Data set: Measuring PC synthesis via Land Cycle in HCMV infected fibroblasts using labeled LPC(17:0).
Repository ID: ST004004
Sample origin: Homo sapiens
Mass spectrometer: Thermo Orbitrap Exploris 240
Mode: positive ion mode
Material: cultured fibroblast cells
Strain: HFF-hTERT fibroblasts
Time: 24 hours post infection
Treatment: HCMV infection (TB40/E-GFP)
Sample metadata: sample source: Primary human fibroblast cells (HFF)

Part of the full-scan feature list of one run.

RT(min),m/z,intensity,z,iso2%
8.32,823.6395,1.1e5,-,-
8.32,644.5973,8.0e4,-,-
8.32,858.6805,7.8e4,-,-
8.32,490.3893,6.5e4,-,-
8.32,608.5272,5.0e4,-,-
8.33,786.6808,4.2e5,-,-
8.33,720.6495,1.6e5,-,-
8.35,636.5558,3.0e5,1,-
8.35,594.5820,2.6e5,-,-
8.35,641.5113,2.2e5,1,-
8.35,792.5878,1.9e5,1,-
8.35,1009.7664,1.2e5,-,-
8.35,872.6367,6.1e4,-,-
8.35,869.6775,5.7e4,-,-
8.35,443.1849,4.7e4,-,-
8.36,636.5921,5.8e5,1,-
8.36,696.6130,5.6e5,1,-
8.36,1215.9913,4.0e5,1,41
8.36,641.5459,3.9e5,-,-
8.36,687.4776,3.3e5,1,-
8.36,852.6461,2.3e5,-,-
8.36,616.5632,2.2e5,-,-
8.36,704.4677,1.7e5,-,-
8.36,893.6234,1.3e5,-,-
8.36,857.6779,1.3e5,-,-
8.36,670.5615,1.2e5,-,-
8.36,737.7124,1.2e5,-,-
8.36,602.5223,1.1e5,-,-
8.36,531.4623,9.4e4,-,-
8.36,892.6000,9.1e4,-,-
8.36,601.4861,8.3e4,-,-
8.36,800.6421,7.9e4,-,-
8.38,597.5085,3.6e5,-,-
8.38,920.6421,1.4e5,-,-
8.38,1244.0228,1.2e5,-,-
8.38,420.2189,7.4e4,-,-
8.38,810.6366,7.2e4,1,-
8.38,763.6271,6.2e4,-,-
8.38,873.7358,5.4e4,-,-
8.38,503.4138,4.6e4,-,-
8.39,812.6965,4.6e5,-,-
8.39,903.6520,3.6e5,1,-
8.39,840.5869,1.2e5,-,-
8.39,971.6397,9.6e4,-,-
8.39,851.6374,9.1e4,-,-
8.39,629.5111,7.8e4,-,-
8.40,798.6371,4.5e5,-,-
8.40,663.4956,4.1e5,1,-
8.40,834.6790,3.8e5,-,-
8.40,724.6441,2.7e5,1,-
8.40,669.5770,1.9e5,-,-
8.40,596.5270,1.6e5,-,-
8.40,780.6691,1.6e5,-,-
8.40,845.6789,1.6e5,-,-
8.40,806.6047,1.5e5,-,-
8.40,781.6354,1.5e5,-,-
8.40,635.5022,1.5e5,-,-
8.40,839.6792,1.3e5,-,-
8.40,624.5559,1.3e5,-,-
8.40,897.6345,9.7e4,1,-
8.40,664.6237,9.7e4,-,-
8.40,894.6270,9.2e4,-,-
8.40,890.7426,8.2e4,-,-
8.40,602.4473,7.4e4,-,-
8.40,752.5577,5.9e4,-,-
8.42,828.6476,4.4e5,-,-
8.42,607.4695,2.3e5,1,-
8.42,822.6364,1.7e5,-,-
8.42,656.6184,1.5e5,-,-
8.42,628.5871,1.1e5,-,-
8.42,630.5472,1.0e5,-,-
8.42,863.6320,7.5e4,-,-
8.42,358.3679,6.2e4,-,-
8.42,405.2101,5.8e4,-,-
8.43,620.5973,3.9e5,1,-
8.43,844.6651,2.1e5,-,-
8.43,786.6358,1.1e5,-,-
8.43,872.7324,8.8e4,-,-
8.43,890.6617,8.7e4,-,-
8.43,766.6553,7.3e4,-,-
8.44,648.5555,1.3e5,-,-
8.44,653.5112,1.1e5,-,-
8.44,806.6855,1.0e5,-,-
8.44,844.5789,8.5e4,-,-
8.44,921.6456,8.1e4,-,-
8.44,838.6746,7.0e4,-,-
8.44,509.4563,6.4e4,-,-
8.44,429.2402,5.1e4,-,-
8.44,614.5713,4.7e4,-,-
8.46,551.5509,5.1e5,1,-
8.46,748.6212,3.4e5,1,-
8.46,652.6711,2.3e5,1,-
8.46,799.6402,2.2e5,-,-
8.46,716.6756,7.1e4,-,-
8.47,763.7279,5.8e5,1,15
8.47,684.5897,5.5e5,1,-
8.47,380.3522,3.2e5,-,-
8.47,749.7121,1.6e5,1,-
8.47,288.9219,5.7e4,-,-
8.47,399.3380,5.5e4,-,-
8.47,538.5388,5.1e4,-,-
8.48,833.6791,2.3e5,-,-
8.48,756.6343,1.6e5,1,-
8.48,579.5345,1.5e5,1,-
8.48,619.5270,1.3e5,-,-
8.48,341.2685,9.6e4,-,-
8.50,782.6050,2.8e5,1,-
8.50,790.6874,1.8e5,1,-
8.50,578.5867,8.2e4,-,-
8.50,396.3320,5.0e4,-,-
8.51,866.6623,3.3e5,1,20
8.51,839.6992,2.9e5,-,-
8.51,774.6366,2.4e5,-,-
8.51,617.5873,1.5e5,-,-
8.51,791.6348,1.5e5,-,-
8.51,804.5870,1.2e5,1,-
8.51,622.5427,1.1e5,-,-
8.51,790.6328,1.1e5,-,-
8.51,654.6029,8.9e4,-,-
8.51,661.5181,7.3e4,-,-
8.53,596.5975,5.6e5,1,-
8.53,618.5793,1.2e5,-,-
8.53,796.6661,1.1e5,1,-
8.53,740.6563,1.0e5,-,-
8.53,1164.8332,7.1e4,-,-
8.53,701.6808,6.5e4,-,-
8.53,595.5294,4.9e4,-,-
8.53,551.3707,4.6e4,-,-
8.53,665.5693,4.6e4,-,-
8.54,633.4852,1.3e5,-,-
8.54,733.7180,1.1e5,-,-
8.54,1369.3845,1.1e5,1,90
8.54,890.6020,1.1e5,-,-
8.54,637.5376,9.0e4,-,-
8.54,882.6335,7.8e4,-,-
8.54,802.6188,7.5e4,-,-
8.54,808.6209,6.6e4,-,-
8.54,673.6125,6.5e4,-,-
8.54,429.1455,5.1e4,-,-
8.54,355.0698,4.9e4,-,-
8.55,747.7334,5.3e5,1,13
8.55,822.6796,4.9e5,1,-
8.55,800.6966,3.4e5,1,-
8.55,789.6845,3.4e5,-,-
8.55,773.7292,1.7e5,1,-
8.55,840.7023,1.5e5,-,-
8.55,694.5906,8.7e4,-,-
8.55,684.5685,6.8e4,-,-
8.57,531.4623,6.9e4,-,-
8.57,702.3997,5.8e4,-,-
8.58,802.6870,4.2e5,-,-
8.58,775.6394,1.2e5,1,-
8.58,795.6636,1.1e5,-,-
8.59,590.5870,2.9e5,1,-
8.59,622.6130,2.1e5,1,-
8.59,608.5976,1.7e5,-,-
8.59,666.6393,1.3e5,-,-
8.59,630.5796,1.3e5,-,-
8.59,441.2978,6.7e4,-,-
8.61,848.6940,3.1e5,1,-
8.61,826.7125,2.6e5,1,-
8.61,823.6655,1.3e5,1,-
8.61,393.2911,6.4e4,-,-
8.61,866.7435,6.3e4,-,-
8.61,861.6803,5.4e4,-,-
8.62,794.6862,2.8e5,1,-
8.62,758.6052,1.9e5,-,-
8.62,609.5923,1.6e5,-,-
8.62,913.8166,1.2e5,1,-
8.62,803.6898,1.1e5,-,-
8.62,632.6339,9.2e4,-,-
8.62,402.2082,6.7e4,-,-
8.62,780.5876,6.4e4,-,-
8.64,638.5716,5.2e5,1,-
8.64,689.6809,3.4e5,1,-
8.64,722.6653,2.5e5,1,-
8.64,849.6808,2.1e5,1,-
8.64,332.3206,1.6e5,-,-
8.64,995.7871,1.2e5,-,-
8.64,318.3049,1.2e5,-,-
8.64,614.5713,8.8e4,-,-
8.64,871.6934,5.1e4,-,-
8.64,410.3477,4.7e4,-,-
8.65,570.5503,5.3e5,1,-
8.65,728.6557,5.2e5,1,-
8.65,642.6028,4.6e5,1,-
8.65,1188.0327,4.4e5,1,-
8.65,649.5178,4.2e5,1,-
8.65,644.5627,3.5e5,1,-
8.65,742.6717,3.2e5,1,-
8.65,583.5296,3.0e5,1,-
8.65,520.5087,2.9e5,1,-
8.65,854.6623,2.5e5,1,-
8.65,673.4985,2.2e5,1,-
8.65,656.6183,1.5e5,1,-
8.65,686.6092,1.4e5,-,-
8.65,682.6340,1.3e5,1,-
8.65,658.5781,1.3e5,-,-
8.65,770.7028,1.1e5,-,-
8.65,741.6759,8.9e4,-,-
